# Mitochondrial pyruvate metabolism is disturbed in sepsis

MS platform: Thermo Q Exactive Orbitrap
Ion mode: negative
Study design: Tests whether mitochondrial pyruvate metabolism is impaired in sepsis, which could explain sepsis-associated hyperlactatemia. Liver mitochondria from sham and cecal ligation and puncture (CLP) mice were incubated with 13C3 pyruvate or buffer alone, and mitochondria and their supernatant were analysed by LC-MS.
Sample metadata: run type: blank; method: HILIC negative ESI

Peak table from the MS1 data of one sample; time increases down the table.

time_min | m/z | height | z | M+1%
34.01 | 542.454 | 6.9e5 | 1 | 32
34.02 | 600.533 | 4.1e5 | - | -
34.02 | 407.309 | 3.8e5 | - | -
34.05 | 408.347 | 4.6e5 | - | -
34.06 | 453.369 | 4.0e5 | - | -
34.07 | 141.017 | 1.2e7 | - | -
34.07 | 147.030 | 5.6e5 | - | -
34.08 | 212.070 | 6.4e5 | - | -
34.11 | 325.310 | 3.6e5 | - | -
34.13 | 268.118 | 3.4e5 | - | -
34.17 | 346.285 | 6.7e5 | - | -
34.17 | 147.030 | 6.0e5 | - | -
34.18 | 212.080 | 4.9e5 | - | -
34.18 | 594.486 | 3.3e5 | - | -
34.19 | 578.491 | 1.2e6 | - | -
34.20 | 240.123 | 3.4e5 | - | -
34.23 | 318.227 | 5.5e5 | - | -
34.23 | 145.014 | 5.0e5 | - | -
34.24 | 212.080 | 4.7e5 | - | -
34.25 | 236.971 | 8.7e5 | - | -
34.25 | 147.030 | 6.3e5 | - | -
34.26 | 579.494 | 4.5e5 | - | -
34.26 | 188.093 | 3.8e5 | - | -
34.28 | 141.019 | 4.2e5 | - | -
34.28 | 144.103 | 3.4e5 | - | -
34.29 | 240.124 | 3.6e5 | - | -
34.30 | 130.944 | 1.2e7 | 1 | 1
34.30 | 147.030 | 6.6e5 | - | -
34.32 | 96.960 | 1.2e6 | - | -
34.33 | 212.071 | 6.2e5 | - | -
34.33 | 147.030 | 5.8e5 | - | -
34.35 | 155.002 | 1.8e6 | - | -
34.36 | 234.975 | 2.2e6 | - | -
34.36 | 94.981 | 6.6e5 | - | -
34.37 | 186.973 | 5.3e5 | - | -
34.38 | 124.007 | 3.4e5 | - | -
34.42 | 302.232 | 4.9e5 | - | -
34.42 | 308.146 | 4.7e5 | - | -
34.43 | 147.030 | 5.9e5 | - | -
34.43 | 139.040 | 3.6e5 | - | -
34.45 | 87.045 | 1.4e7 | - | -
34.45 | 172.958 | 5.3e5 | - | -
34.49 | 147.030 | 4.8e5 | - | -
34.51 | 176.984 | 3.7e5 | - | -
34.52 | 99.006 | 1.3e6 | - | -
34.52 | 210.999 | 1.2e6 | - | -
34.52 | 183.027 | 5.9e5 | - | -
34.53 | 113.022 | 3.8e6 | - | -
34.53 | 99.009 | 9.8e5 | - | -
34.53 | 169.012 | 8.0e5 | - | -
34.53 | 166.994 | 5.3e5 | - | -
34.53 | 204.970 | 4.9e5 | - | -
34.53 | 218.986 | 4.1e5 | - | -
34.54 | 185.043 | 1.2e6 | - | -
34.54 | 221.001 | 4.0e5 | - | -
34.55 | 212.070 | 4.3e5 | - | -
34.55 | 240.121 | 3.9e5 | - | -
34.56 | 171.027 | 5.0e5 | - | -
34.57 | 235.017 | 7.5e5 | - | -
34.58 | 181.009 | 2.5e6 | - | -
34.58 | 116.972 | 8.8e5 | - | -
34.58 | 246.980 | 8.1e5 | - | -
34.58 | 157.012 | 6.1e5 | - | -
34.58 | 155.033 | 4.7e5 | - | -
34.58 | 288.988 | 4.6e5 | - | -
34.58 | 87.045 | 1.4e7 | - | -
34.58 | 169.048 | 3.5e6 | - | -
34.58 | 303.004 | 1.3e6 | - | -
34.58 | 317.019 | 7.3e5 | - | -
34.58 | 346.017 | 4.3e5 | - | -
34.59 | 209.004 | 2.8e6 | - | -
34.59 | 330.998 | 1.6e6 | - | -
34.59 | 277.027 | 1.3e6 | - | -
34.59 | 291.043 | 3.6e5 | - | -
34.60 | 127.001 | 1.2e7 | - | -
34.60 | 263.011 | 5.0e6 | 1 | 7
34.60 | 251.051 | 1.3e6 | 1 | 10
34.60 | 248.996 | 1.2e6 | - | -
34.60 | 385.006 | 6.3e5 | - | -
34.60 | 373.045 | 3.3e5 | - | -
34.61 | 143.991 | 4.6e5 | - | -
34.61 | 443.013 | 3.7e5 | - | -
34.61 | 166.014 | 3.7e5 | - | -
34.62 | 345.013 | 4.6e6 | - | -
34.62 | 413.002 | 6.8e5 | - | -
34.62 | 359.029 | 5.6e5 | - | -
34.62 | 276.991 | 4.7e5 | - | -
34.62 | 583.022 | 3.3e5 | - | -
34.63 | 291.006 | 4.7e6 | - | -
34.63 | 358.993 | 4.1e5 | - | -
34.63 | 113.993 | 3.6e5 | - | -
34.64 | 87.045 | 1.3e7 | - | -
34.64 | 141.014 | 1.1e6 | - | -
34.65 | 127.001 | 1.2e7 | 1 | 4
34.65 | 127.997 | 5.7e5 | - | -
34.65 | 212.069 | 3.7e5 | - | -
34.66 | 469.029 | 5.6e6 | - | -
34.66 | 427.018 | 2.0e6 | 1 | 12
34.66 | 333.053 | 9.6e5 | - | -
34.66 | 485.024 | 8.7e5 | 1 | 20
